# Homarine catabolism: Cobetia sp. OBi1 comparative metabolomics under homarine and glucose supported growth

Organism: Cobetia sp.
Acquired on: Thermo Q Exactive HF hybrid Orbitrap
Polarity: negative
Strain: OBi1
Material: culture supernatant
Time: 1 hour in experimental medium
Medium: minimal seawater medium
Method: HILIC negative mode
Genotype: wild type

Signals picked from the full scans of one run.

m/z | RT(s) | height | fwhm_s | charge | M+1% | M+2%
145.040 | 135 | 2.9e5 | 4 | - | - | -
189.077 | 135 | 2.4e5 | 9 | - | - | -
203.092 | 135 | 2.4e5 | 4 | - | - | -
173.035 | 135 | 2.1e5 | 4 | - | - | -
217.108 | 135 | 1.8e5 | 4 | - | - | -
215.046 | 135 | 1.6e5 | 4 | - | - | -
169.050 | 135 | 1.4e5 | 7 | - | - | -
419.079 | 135 | 1.3e5 | 5 | - | - | -
150.019 | 135 | 1.2e5 | 6 | - | - | -
161.024 | 135 | 1.1e5 | 4 | - | - | -
211.051 | 135 | 1.1e5 | 7 | - | - | -
204.030 | 135 | 1.0e5 | 8 | - | - | -
128.034 | 135 | 9.8e4 | 54 | - | - | -
253.087 | 135 | 8.1e4 | 7 | - | - | -
161.035 | 135 | 8.0e4 | 5 | - | - | -
227.129 | 136 | 2.3e5 | 5 | - | - | -
211.279 | 136 | 2.0e5 | 36 | - | - | -
245.021 | 136 | 1.7e5 | 5 | - | - | -
181.025 | 136 | 7.2e4 | 6 | - | - | -
102.055 | 137 | 1.8e5 | 101 | - | - | -
227.997 | 137 | 9.7e4 | 5 | - | - | -
283.630 | 137 | 8.9e4 | 21 | - | - | -
61.001 | 138 | 2.6e5 | 14 | - | - | -
209.999 | 139 | 3.2e5 | 9 | - | - | -
173.957 | 139 | 1.8e5 | 50 | - | - | -
94.992 | 139 | 8.1e4 | 11 | - | - | -
107.043 | 140 | 2.0e5 | 4 | - | - | -
497.173 | 140 | 1.8e5 | 17 | - | - | -
232.925 | 140 | 1.5e5 | 44 | - | - | -
489.035 | 140 | 1.4e5 | 20 | - | - | -
337.331 | 140 | 7.4e4 | 7 | - | - | -
65.013 | 140 | 4.7e5 | 4 | - | - | -
114.935 | 140 | 1.5e5 | 4 | - | - | -
67.029 | 140 | 1.1e5 | 5 | - | - | -
174.954 | 140 | 1.1e5 | 36 | - | - | -
73.028 | 141 | 3.1e5 | 44 | - | - | -
80.011 | 141 | 9.5e4 | 30 | - | - | -
168.050 | 141 | 8.8e4 | 62 | - | - | -
299.092 | 141 | 8.0e4 | 23 | - | - | -
259.074 | 142 | 3.4e5 | 103 | - | - | -
194.906 | 142 | 3.1e5 | 100 | - | - | -
227.202 | 142 | 2.1e5 | 19 | - | - | -
475.191 | 142 | 1.5e5 | 16 | - | - | -
117.928 | 142 | 1.2e5 | 37 | - | - | -
157.991 | 142 | 9.5e4 | 23 | - | - | -
201.022 | 143 | 5.0e5 | 25 | - | - | -
72.992 | 143 | 6.2e4 | 9 | - | - | -
114.935 | 144 | 2.8e5 | 5 | - | - | -
61.017 | 144 | 1.3e5 | 13 | - | - | -
95.032 | 144 | 6.9e4 | 8 | - | - | -
313.931 | 146 | 1.4e5 | 47 | - | - | -
131.035 | 146 | 1.2e5 | 6 | - | - | -
122.035 | 146 | 1.0e5 | 5 | - | - | -
162.067 | 146 | 8.4e4 | 6 | - | - | -
229.018 | 147 | 2.3e5 | 43 | - | - | -
170.060 | 147 | 1.9e5 | 21 | - | - | -
205.017 | 147 | 1.5e5 | 17 | - | - | -
272.884 | 147 | 8.2e4 | 33 | - | - | -
82.960 | 148 | 1.0e5 | 7 | - | - | -
117.018 | 149 | 1.7e5 | 26 | - | - | -
125.899 | 149 | 6.3e4 | 5 | - | - | -
114.935 | 150 | 3.4e5 | 11 | - | - | -
337.907 | 150 | 3.0e5 | 17 | - | - | -
339.905 | 150 | 1.4e5 | 16 | - | - | -
194.939 | 150 | 1.3e5 | 37 | - | - | -
145.051 | 150 | 3.1e5 | 4 | - | - | -
116.933 | 150 | 1.8e5 | 16 | - | - | -
220.025 | 150 | 1.1e5 | 22 | - | - | -
153.981 | 151 | 1.8e5 | 24 | - | - | -
123.901 | 151 | 1.0e5 | 19 | - | - | -
448.180 | 151 | 1.0e5 | 26 | - | - | -
166.050 | 151 | 7.3e4 | 7 | - | - | -
154.947 | 152 | 4.3e5 | 99 | - | - | -
64.000 | 152 | 1.4e5 | 108 | - | - | -
275.048 | 152 | 1.0e5 | 13 | - | - | -
310.902 | 152 | 9.3e4 | 42 | - | - | -
142.014 | 152 | 8.1e4 | 18 | - | - | -
213.023 | 152 | 7.8e4 | 7 | - | - | -
208.934 | 152 | 7.3e4 | 7 | - | - | -
141.961 | 153 | 1.5e5 | 14 | - | - | -
72.992 | 153 | 6.6e4 | 5 | - | - | -
120.056 | 155 | 3.9e5 | 4 | - | - | -
136.051 | 155 | 3.7e5 | 4 | - | - | -
81.045 | 155 | 3.6e5 | 4 | - | - | -
121.051 | 155 | 3.5e5 | 5 | - | - | -
111.055 | 155 | 3.5e5 | 5 | - | - | -
110.035 | 155 | 3.4e5 | 5 | - | - | -
123.055 | 155 | 3.1e5 | 5 | - | - | -
105.045 | 155 | 3.1e5 | 4 | - | - | -
148.051 | 155 | 3.0e5 | 5 | - | - | -
150.066 | 155 | 3.0e5 | 5 | - | - | -
159.067 | 155 | 2.8e5 | 5 | - | - | -
186.078 | 155 | 2.6e5 | 6 | - | - | -
171.067 | 155 | 2.6e5 | 3 | - | - | -
147.067 | 155 | 2.5e5 | 5 | - | - | -
97.040 | 155 | 2.5e5 | 6 | - | - | -
130.040 | 155 | 2.5e5 | 7 | - | - | -
124.051 | 155 | 2.3e5 | 5 | - | - | -
134.035 | 155 | 2.3e5 | 4 | - | - | -
138.066 | 155 | 2.2e5 | 12 | - | - | -
